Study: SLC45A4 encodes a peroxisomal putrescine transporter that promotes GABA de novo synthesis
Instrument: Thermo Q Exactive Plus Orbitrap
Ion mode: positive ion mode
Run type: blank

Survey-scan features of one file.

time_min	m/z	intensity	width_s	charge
6.23	262.977	3.1e4	3	-
6.23	261.047	1.3e5	71	-
6.23	354.941	8.4e4	7	-
6.23	189.052	6.9e4	7	-
6.23	246.064	6.0e4	84	-
6.23	120.966	5.2e4	7	-
6.23	239.977	4.8e4	9	-
6.23	395.968	4.5e4	6	-
6.23	295.158	3.9e4	17	-
6.23	332.990	3.4e4	3	-
6.23	257.079	3.1e4	3	-
6.24	242.046	9.1e4	96	-
6.24	138.027	3.7e4	11	-
6.24	359.015	3.7e4	30	-
6.24	84.081	3.6e4	8	-
6.24	155.106	3.3e4	3	-
6.24	256.973	3.1e4	5	-
6.25	173.128	4.3e4	12	-
6.25	266.955	3.2e4	5	-
6.26	243.053	1.0e5	94	-
6.27	166.048	9.7e4	5	-
6.27	352.305	3.7e4	5	-
6.27	356.990	3.0e4	4	-
6.27	111.056	4.8e4	89	-
6.27	243.083	3.8e4	44	-
6.27	252.144	3.3e4	4	-
6.28	195.032	1.2e5	99	-
6.28	97.992	9.6e4	98	-
6.28	186.024	6.5e4	99	-
6.28	257.079	3.4e4	2	-
6.28	225.038	3.2e4	2	-
6.28	142.086	3.0e4	4	-
6.29	458.996	4.3e4	43	-
6.29	354.284	3.2e4	3	-
6.29	316.001	6.4e4	48	-
6.29	258.169	4.4e4	37	-
6.29	164.067	3.8e4	12	-
6.30	359.991	1.3e5	71	-
6.30	282.031	1.1e5	62	-
6.30	180.996	7.1e4	32	-
